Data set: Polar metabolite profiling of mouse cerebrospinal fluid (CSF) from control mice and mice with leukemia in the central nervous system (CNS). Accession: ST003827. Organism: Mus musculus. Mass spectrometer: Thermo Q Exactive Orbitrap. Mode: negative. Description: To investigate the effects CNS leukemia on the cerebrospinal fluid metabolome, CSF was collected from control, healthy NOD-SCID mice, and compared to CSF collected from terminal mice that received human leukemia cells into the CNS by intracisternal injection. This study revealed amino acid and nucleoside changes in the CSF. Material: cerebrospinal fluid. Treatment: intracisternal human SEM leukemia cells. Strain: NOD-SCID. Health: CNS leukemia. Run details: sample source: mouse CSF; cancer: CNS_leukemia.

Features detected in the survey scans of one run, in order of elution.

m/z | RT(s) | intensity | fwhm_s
214.053 | 393 | 8.7e5 | 27
198.041 | 393 | 8.7e5 | 36
139.051 | 393 | 7.7e5 | 21
219.068 | 393 | 6.8e5 | 11
127.999 | 393 | 6.5e5 | 10
211.025 | 393 | 5.1e5 | 8
178.072 | 393 | 4.8e5 | 6
181.072 | 393 | 4.8e5 | 19
403.069 | 394 | 6.2e5 | 39
89.021 | 395 | 3.3e6 | 6
115.021 | 395 | 2.7e6 | 35
221.012 | 395 | 2.2e6 | 7
359.080 | 395 | 1.8e6 | 25
584.019 | 395 | 1.7e6 | 29
187.033 | 395 | 1.4e6 | 11
391.071 | 395 | 1.3e6 | 22
245.047 | 395 | 1.1e6 | 31
224.086 | 395 | 8.0e5 | 17
203.037 | 395 | 6.7e5 | 32
297.883 | 395 | 6.1e5 | 12
260.058 | 395 | 4.6e5 | 14
181.062 | 395 | 4.5e5 | 13
98.025 | 396 | 1.2e6 | 38
287.058 | 396 | 1.1e6 | 24
201.058 | 396 | 8.5e5 | 27
118.999 | 396 | 6.0e5 | 52
365.037 | 396 | 4.5e5 | 5
163.061 | 398 | 3.9e6 | 19
166.055 | 398 | 6.4e5 | 22
275.058 | 399 | 9.5e5 | 24
99.009 | 399 | 1.2e6 | 8
335.079 | 399 | 5.9e5 | 16
329.069 | 399 | 5.6e5 | 11
82.030 | 399 | 5.4e5 | 19
72.993 | 399 | 4.8e5 | 11
169.062 | 399 | 4.5e5 | 17
154.015 | 401 | 4.6e6 | 48
260.046 | 401 | 3.9e6 | 33
89.027 | 401 | 3.7e6 | 21
179.056 | 401 | 1.4e6 | 54
253.093 | 401 | 8.5e5 | 22
172.025 | 403 | 2.6e6 | 29
277.074 | 403 | 1.3e6 | 14
319.085 | 403 | 6.9e5 | 15
111.009 | 404 | 2.4e6 | 48
89.021 | 404 | 1.8e6 | 6
262.046 | 404 | 1.4e6 | 33
89.047 | 404 | 1.1e6 | 6
394.751 | 404 | 5.0e5 | 10
89.027 | 406 | 4.8e6 | 17
168.013 | 406 | 4.8e5 | 52
244.066 | 406 | 4.7e5 | 11
187.049 | 407 | 9.5e5 | 6
141.019 | 407 | 8.5e5 | 5
153.031 | 407 | 7.7e5 | 22
146.018 | 407 | 6.4e5 | 56
276.078 | 407 | 5.0e5 | 10
111.009 | 411 | 4.0e6 | 6
243.062 | 411 | 3.6e6 | 16
148.994 | 411 | 9.5e5 | 27
89.047 | 411 | 5.4e5 | 11
123.902 | 411 | 5.0e5 | 40
161.046 | 411 | 4.8e5 | 24
458.902 | 412 | 1.3e6 | 47
221.067 | 412 | 7.8e5 | 21
270.102 | 414 | 4.5e5 | 30
233.047 | 415 | 8.6e5 | 4
196.979 | 415 | 6.3e5 | 5
173.000 | 415 | 5.2e5 | 22
155.010 | 420 | 2.5e6 | 35
160.025 | 422 | 5.6e5 | 45
568.983 | 423 | 1.2e6 | 21
365.037 | 423 | 3.2e6 | 20
451.074 | 423 | 8.8e5 | 15
306.064 | 423 | 7.5e5 | 13
271.027 | 423 | 6.4e5 | 13
435.079 | 423 | 5.7e5 | 13
134.046 | 423 | 5.6e5 | 27
237.125 | 423 | 5.3e5 | 18
382.965 | 423 | 4.8e5 | 14
122.086 | 426 | 3.4e6 | 10
351.074 | 428 | 4.7e6 | 11
287.041 | 428 | 3.1e6 | 28
201.026 | 428 | 2.7e6 | 22
430.018 | 428 | 2.0e6 | 18
279.053 | 428 | 1.6e6 | 11
173.001 | 428 | 1.3e6 | 10
350.078 | 428 | 1.3e6 | 11
173.017 | 428 | 9.7e5 | 16
280.104 | 428 | 9.0e5 | 14
411.043 | 428 | 8.2e5 | 10
288.054 | 428 | 8.2e5 | 38
460.901 | 428 | 7.7e5 | 35
353.036 | 428 | 5.6e5 | 8
397.026 | 428 | 5.2e5 | 18
217.083 | 428 | 5.2e5 | 8
421.063 | 428 | 4.9e5 | 15
168.030 | 428 | 4.5e5 | 30
306.053 | 429 | 1.5e6 | 11
355.052 | 429 | 1.1e6 | 8
334.059 | 429 | 8.8e5 | 13
403.089 | 429 | 6.5e5 | 11
215.020 | 430 | 4.9e6 | 24
290.069 | 430 | 1.3e6 | 6
178.072 | 430 | 6.1e5 | 8
191.039 | 430 | 5.7e5 | 16
206.067 | 430 | 5.6e5 | 14
392.101 | 430 | 5.3e5 | 6
266.999 | 430 | 4.7e5 | 6
313.042 | 430 | 4.5e5 | 4
369.014 | 431 | 2.1e6 | 5
327.057 | 431 | 5.3e6 | 5
345.028 | 431 | 2.5e6 | 9
359.043 | 431 | 6.8e5 | 17
473.075 | 431 | 6.3e5 | 6
391.089 | 431 | 6.1e5 | 9
217.003 | 431 | 5.8e5 | 19
537.009 | 431 | 5.5e5 | 3
465.070 | 432 | 2.2e6 | 9
433.080 | 432 | 1.5e6 | 15
386.973 | 432 | 7.7e5 | 7
464.073 | 432 | 5.7e5 | 4
331.068 | 433 | 5.7e6 | 10
407.065 | 433 | 5.7e6 | 4
730.993 | 433 | 4.9e6 | 6
103.040 | 433 | 3.4e6 | 10
187.073 | 433 | 3.0e6 | 10
507.081 | 433 | 2.8e6 | 5
379.069 | 433 | 2.4e6 | 4
169.018 | 433 | 2.4e6 | 6
147.066 | 433 | 2.2e6 | 8
151.051 | 433 | 2.1e6 | 10
290.057 | 433 | 2.1e6 | 4
539.007 | 433 | 2.0e6 | 4
259.046 | 433 | 2.0e6 | 16
313.057 | 433 | 1.7e6 | 9
389.074 | 433 | 1.7e6 | 5
203.056 | 433 | 1.6e6 | 10
361.059 | 433 | 1.5e6 | 5
247.063 | 433 | 1.5e6 | 4
364.058 | 433 | 1.4e6 | 4
495.081 | 433 | 1.2e6 | 5
421.080 | 433 | 1.2e6 | 5
202.072 | 433 | 1.1e6 | 10
169.062 | 433 | 9.6e5 | 11
403.069 | 433 | 9.5e5 | 6
447.060 | 433 | 8.7e5 | 13
283.046 | 433 | 7.8e5 | 8
432.083 | 433 | 7.0e5 | 4
315.053 | 433 | 6.5e5 | 8
322.123 | 433 | 6.5e5 | 7
318.064 | 433 | 6.3e5 | 5
409.080 | 433 | 6.0e5 | 8
434.064 | 433 | 5.9e5 | 6
378.075 | 433 | 5.8e5 | 4
378.988 | 433 | 5.2e5 | 6
227.068 | 433 | 4.8e5 | 17
313.105 | 433 | 4.7e5 | 5
618.052 | 433 | 4.6e5 | 6
557.020 | 434 | 2.6e6 | 5
363.075 | 434 | 2.3e6 | 5
362.042 | 434 | 1.8e6 | 19
437.075 | 434 | 1.8e6 | 4
406.069 | 434 | 1.6e6 | 5
588.040 | 434 | 1.5e6 | 8
333.047 | 434 | 1.3e6 | 11
569.019 | 434 | 1.0e6 | 5
347.044 | 434 | 9.4e5 | 13
303.073 | 434 | 9.0e5 | 7
347.063 | 434 | 8.4e5 | 8
228.052 | 434 | 8.1e5 | 6
345.064 | 434 | 6.4e5 | 9
506.084 | 434 | 6.2e5 | 6
327.036 | 434 | 6.2e5 | 7
449.060 | 434 | 5.2e5 | 6
333.084 | 434 | 5.1e5 | 9
133.014 | 434 | 4.9e6 | 14
201.041 | 434 | 4.2e6 | 13
319.048 | 434 | 4.0e6 | 6
292.011 | 434 | 4.0e6 | 6
204.052 | 434 | 3.7e6 | 11
155.046 | 434 | 3.6e6 | 10
435.060 | 434 | 3.3e6 | 6
393.049 | 434 | 3.3e6 | 5
246.030 | 434 | 3.2e6 | 5
116.035 | 434 | 2.7e6 | 35
364.070 | 434 | 2.6e6 | 5
165.067 | 434 | 2.6e6 | 30
247.046 | 434 | 2.4e6 | 27
389.054 | 434 | 2.2e6 | 6
315.073 | 434 | 2.1e6 | 9
106.981 | 434 | 2.1e6 | 6
116.072 | 434 | 2.0e6 | 21
361.045 | 434 | 1.9e6 | 4
394.081 | 434 | 1.9e6 | 4
400.056 | 434 | 1.8e6 | 5
152.035 | 434 | 1.8e6 | 24
122.007 | 434 | 1.7e6 | 6
329.052 | 434 | 1.7e6 | 11
273.073 | 434 | 1.5e6 | 13
